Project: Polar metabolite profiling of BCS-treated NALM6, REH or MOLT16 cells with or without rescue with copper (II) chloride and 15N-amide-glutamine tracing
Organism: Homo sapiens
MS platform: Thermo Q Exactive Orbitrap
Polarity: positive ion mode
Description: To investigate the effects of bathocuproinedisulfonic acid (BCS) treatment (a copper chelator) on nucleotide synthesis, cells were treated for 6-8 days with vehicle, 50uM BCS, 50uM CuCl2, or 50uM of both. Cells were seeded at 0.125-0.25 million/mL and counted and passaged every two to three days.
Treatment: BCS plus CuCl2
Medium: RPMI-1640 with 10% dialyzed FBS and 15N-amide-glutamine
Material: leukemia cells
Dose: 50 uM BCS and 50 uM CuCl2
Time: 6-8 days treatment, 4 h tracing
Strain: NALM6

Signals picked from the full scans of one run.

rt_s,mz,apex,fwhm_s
247,157.061,6.3e4,25
247,290.268,6.0e4,47
247,403.303,5.6e4,49
247,753.555,5.4e4,19
247,215.139,5.3e4,12
249,137.059,3.7e5,20
249,131.082,6.4e4,15
249,413.942,6.0e4,13
249,175.148,5.4e4,9
250,303.070,1.7e5,32
250,112.039,1.2e5,25
250,254.107,6.7e4,54
250,262.200,5.9e4,29
250,84.620,5.6e4,33
252,143.082,2.9e5,48
252,449.980,1.7e5,49
252,396.198,6.2e4,55
252,181.109,5.9e4,13
253,180.066,6.6e4,52
253,120.044,6.1e4,42
253,378.168,5.1e4,33
255,122.096,5.9e5,20
255,225.196,6.8e4,13
255,142.098,6.2e4,23
255,84.064,5.8e4,13
255,523.081,5.0e4,13
256,100.076,5.8e4,7
256,132.089,5.6e4,12
257,842.945,3.8e5,48
257,178.036,5.5e4,31
257,213.087,5.2e4,15
259,243.049,8.1e4,13
260,156.066,9.4e4,35
260,130.123,6.5e4,33
260,256.175,5.1e4,38
262,218.138,1.6e5,25
262,286.090,9.4e4,38
262,114.066,7.7e4,25
262,283.092,6.2e4,19
262,194.085,5.7e4,20
263,129.105,4.3e5,6
263,281.098,6.5e4,19
263,352.988,6.1e4,9
265,245.095,3.8e5,41
265,355.004,8.7e4,16
265,394.014,6.5e4,26
266,241.154,1.9e5,28
266,335.005,8.2e4,20
268,158.190,1.7e5,49
268,396.959,1.6e5,76
268,90.547,9.4e4,13
268,128.034,9.3e4,22
268,569.172,6.0e4,12
269,122.096,5.9e5,13
269,284.069,2.5e5,9
269,140.082,2.5e5,10
269,136.087,2.5e5,30
269,134.071,1.2e5,20
269,127.039,1.1e5,22
269,256.046,1.0e5,7
269,492.985,9.7e4,113
269,165.077,8.8e4,36
269,227.085,8.3e4,60
269,164.082,7.6e4,45
272,278.086,1.4e5,20
272,403.004,1.0e5,31
272,484.255,5.9e4,10
272,143.154,5.7e4,17
272,362.155,5.6e4,51
273,419.111,6.4e4,38
275,85.076,4.4e5,6
275,90.547,8.7e4,22
275,271.044,7.6e4,19
275,113.023,6.1e4,17
275,228.123,5.3e4,22
276,347.107,9.0e4,25
276,302.246,5.1e4,9
278,216.086,6.4e4,12
278,414.978,5.8e4,13
279,125.071,4.3e5,28
279,184.097,7.5e4,84
279,215.139,7.0e4,46
279,537.193,6.2e4,23
281,380.983,1.5e5,60
281,382.981,5.9e4,54
281,112.076,5.5e4,61
282,149.064,9.5e4,54
282,576.004,7.8e4,33
282,229.154,7.7e4,32
282,814.682,5.9e4,13
284,97.076,3.0e5,25
284,218.103,6.3e4,10
284,155.107,5.7e4,161
285,122.096,6.1e5,12
285,201.087,3.0e5,39
285,445.175,5.9e4,100
285,182.009,5.6e4,13
287,98.071,6.5e5,6
287,137.082,4.5e5,26
287,140.082,4.3e5,13
287,85.076,3.7e5,6
287,151.098,3.6e5,7
287,111.081,3.1e5,15
287,110.071,2.8e5,10
287,154.098,2.7e5,9
287,257.115,2.6e5,26
287,163.098,2.5e5,13
287,115.087,2.2e5,7
287,126.103,1.7e5,12
287,127.087,1.7e5,10
287,139.098,1.5e5,16
287,123.067,1.5e5,17
287,193.109,1.5e5,13
287,168.113,1.5e5,26
287,150.103,1.5e5,29
287,169.108,1.4e5,13
287,117.066,1.4e5,12
287,155.093,1.3e5,17
287,170.093,1.3e5,10
287,181.109,1.0e5,36
287,177.114,9.9e4,10
287,156.077,9.9e4,29
287,128.082,9.7e4,30
287,145.097,9.6e4,32
287,217.119,9.5e4,17
287,165.114,9.4e4,22
287,167.093,8.9e4,26
287,207.124,8.8e4,9
287,164.093,8.5e4,25
287,141.077,8.1e4,12
287,188.093,7.9e4,32
287,161.082,7.5e4,29
287,142.098,7.0e4,17
287,594.029,7.0e4,23
287,274.091,6.9e4,15
287,187.098,6.0e4,22
287,139.123,5.8e4,26
287,102.128,5.5e4,28
288,221.121,2.9e5,84
288,256.107,1.4e5,25
288,604.057,1.0e5,26
288,152.108,9.2e4,28
288,562.056,6.8e4,29
288,166.079,6.3e4,9
289,253.116,5.5e5,25
289,103.054,1.3e5,25
289,190.086,5.8e4,26
289,493.980,5.4e4,10
289,114.073,5.3e4,22
289,90.055,5.2e4,65
289,871.936,5.2e4,15
291,491.983,3.5e5,184
291,791.962,2.4e5,15
291,309.064,1.5e5,9
291,187.181,1.2e5,17
291,294.053,9.2e4,15
291,199.117,8.8e4,15
291,785.582,5.6e4,19
291,228.123,5.3e4,19
291,256.175,5.1e4,13
292,89.995,2.8e5,10
292,572.083,1.2e5,20
292,122.006,9.7e4,57
292,90.547,8.8e4,22
292,772.614,7.6e4,13
292,288.195,6.0e4,123
292,230.175,5.4e4,25
294,118.065,2.2e5,23
294,140.079,1.5e5,25
294,414.050,1.2e5,19
294,131.049,9.3e4,30
294,217.140,9.3e4,28
294,178.118,6.5e4,22
294,545.037,6.3e4,38
295,158.090,1.4e5,26
295,176.105,1.2e5,20
295,129.099,6.4e4,10
297,174.107,6.2e4,13
297,182.009,5.7e4,30
298,100.076,7.0e4,32
301,216.086,9.1e4,17
301,227.103,6.3e4,12
302,90.547,9.0e4,39
302,183.077,6.3e4,23
302,295.210,5.0e4,45
304,381.990,1.1e5,48
304,302.246,5.5e4,28
304,403.303,5.3e4,22
304,870.939,5.3e4,62
304,226.159,5.2e4,10
305,139.119,6.5e5,6
305,103.039,9.8e4,26
305,394.015,6.6e4,32
305,132.089,6.1e4,106
307,182.045,1.6e5,29
307,748.608,6.5e4,15
307,447.346,5.1e4,9
308,202.071,5.3e5,20
308,544.034,2.0e5,75
308,398.009,1.2e5,55
310,214.071,1.4e5,29
310,381.169,5.4e4,13
310,220.081,5.3e4,9
310,200.056,5.0e4,61
311,290.268,5.3e4,20
313,173.092,3.6e5,19
313,396.978,1.9e5,16
313,105.954,6.1e4,67
313,142.086,5.9e4,52
314,90.108,3.6e5,51
314,184.061,6.0e4,26
314,181.991,5.9e4,64
314,233.914,5.6e4,12
316,413.967,4.6e5,70
316,232.081,2.4e5,25
316,380.963,1.8e5,75
316,206.066,1.2e5,42
316,362.972,1.2e5,52
316,129.066,6.8e4,61
316,764.986,5.7e4,25
316,226.159,5.4e4,19
317,83.060,6.1e5,17
320,157.134,7.9e4,218
320,132.096,6.5e4,12
320,114.055,6.2e4,20
321,200.176,2.9e5,17
321,132.106,6.0e4,12
323,413.942,9.5e4,15
324,89.995,4.1e5,7
324,91.107,6.5e4,13
324,447.346,6.4e4,16
326,413.959,2.8e5,26
326,810.005,2.4e5,57
326,529.078,1.2e5,22
326,209.092,7.7e4,16
327,130.159,3.3e5,20
327,535.092,1.6e5,19
327,173.082,6.4e4,16
329,414.042,3.3e5,65
329,136.087,1.8e5,10
329,814.969,1.7e5,73
329,90.219,1.3e5,68
329,869.938,1.2e5,141
329,169.108,1.1e5,9
329,175.098,1.1e5,13
329,413.781,7.8e4,29
329,217.108,7.2e4,6
329,178.098,6.8e4,7
329,164.082,6.5e4,32
329,300.200,6.5e4,30
329,178.109,6.1e4,9
329,831.905,5.9e4,9
330,211.071,1.2e5,16
330,414.058,9.7e4,19
332,98.071,6.5e5,6
332,97.076,6.3e5,6
332,101.071,6.1e5,6
332,73.076,5.9e5,6
332,112.087,5.9e5,6
332,255.043,5.4e5,12
332,111.092,4.4e5,7
332,140.082,3.1e5,9
332,137.082,2.8e5,10
332,222.097,2.6e5,9
332,185.092,2.0e5,10
332,151.098,1.9e5,13
332,110.071,1.8e5,10
332,154.098,1.8e5,9
332,85.076,1.8e5,7
332,179.093,1.8e5,10
332,170.093,1.5e5,12
332,127.087,1.5e5,10
332,163.098,1.4e5,16
332,145.097,1.3e5,10
332,155.093,1.2e5,13
332,126.103,1.1e5,13
332,156.077,1.1e5,7
332,193.109,1.1e5,10
332,168.113,1.0e5,9
332,84.056,9.0e4,9
332,90.091,8.5e4,13
332,241.027,7.4e4,39
332,167.093,7.3e4,13
332,117.066,7.0e4,33
332,141.077,6.6e4,9
332,188.093,6.4e4,45
332,128.082,6.4e4,13
332,142.098,6.1e4,9
332,141.102,5.6e4,13
332,84.064,5.0e4,67
333,192.087,2.3e5,47
333,149.060,1.1e5,10
333,123.067,1.0e5,19
333,126.066,1.0e5,12
333,181.109,7.3e4,29
333,134.071,6.6e4,17
334,350.985,9.9e4,26
334,90.219,8.0e4,70
336,103.500,2.0e5,81
336,237.163,7.8e4,295
336,90.217,7.5e4,74
336,295.210,5.5e4,22
339,417.996,1.9e5,70
339,201.123,5.1e4,13
340,260.075,6.4e4,51
342,158.118,2.2e5,39
342,128.059,9.2e4,29
342,309.125,8.0e4,10
342,214.032,6.4e4,64
342,142.086,5.8e4,99
342,870.940,5.8e4,10
342,396.960,5.5e4,31
342,128.034,5.0e4,20
343,158.045,5.1e5,25
343,398.975,2.4e5,16
343,204.123,2.1e5,29
343,266.087,5.5e4,23
345,184.006,2.3e5,121
345,132.096,9.7e4,7
345,208.064,9.6e4,10
345,403.004,9.4e4,19
345,123.080,8.3e4,51
345,112.051,7.1e4,17
345,779.969,6.9e4,51
345,83.085,6.8e4,66
345,152.034,5.6e4,91
346,204.087,2.0e5,78
346,108.044,1.9e5,63
346,217.097,1.6e5,16
346,581.008,1.1e5,41
346,345.085,1.0e5,10
346,309.064,7.0e4,17
346,258.096,5.1e4,15
347,114.045,9.3e4,17
347,526.022,8.9e4,17
347,139.112,8.3e4,29
347,261.060,7.6e4,28
347,347.981,5.9e4,41
347,434.333,5.4e4,90
347,233.914,5.1e4,22
349,528.075,3.5e5,48
349,382.999,3.4e5,48
349,140.017,2.3e5,52
349,778.966,1.9e5,29
349,132.095,8.1e4,19
349,173.129,7.7e4,29
349,764.985,6.6e4,39
349,180.146,6.1e4,44
349,734.002,5.8e4,41
349,139.098,5.6e4,23
349,363.026,5.2e4,35
350,286.091,8.6e4,49
350,181.991,6.4e4,41
350,80.049,5.7e4,39
350,336.108,5.6e4,10
350,340.029,5.2e4,39
352,138.116,5.5e5,25
352,162.076,4.8e5,20
352,350.001,3.3e5,99
352,353.004,2.8e5,50
352,250.091,2.7e5,79
352,302.988,2.0e5,32
352,264.078,1.9e5,35
352,406.014,1.7e5,32
352,174.076,1.6e5,57
352,560.044,1.4e5,17
352,168.090,1.1e5,19
352,812.610,8.0e4,53
352,193.159,7.1e4,69
352,506.256,6.2e4,12
352,169.019,5.7e4,42
352,400.253,5.0e4,29
353,367.003,6.2e5,44
353,153.042,3.8e5,34
353,346.977,3.5e5,48
353,348.993,3.2e5,39
353,133.099,2.5e5,23
353,320.998,1.5e5,35
353,231.097,1.5e5,28
353,733.000,1.1e5,92
353,87.093,7.2e4,13
353,247.011,5.9e4,23
353,796.615,5.6e4,17
353,567.061,5.2e4,13
353,272.990,5.1e4,29
355,91.107,1.3e5,19
355,139.114,1.0e5,19
355,139.115,9.7e4,10
355,304.050,9.1e4,88
355,426.022,8.2e4,25
355,328.108,6.9e4,72
355,307.266,6.8e4,180
355,211.169,5.9e4,76
355,180.175,5.3e4,97
356,335.014,5.3e5,57
356,339.025,2.7e5,69
356,150.001,2.1e5,44
356,132.098,1.7e5,9
356,191.028,1.3e5,44
356,139.125,8.3e4,18
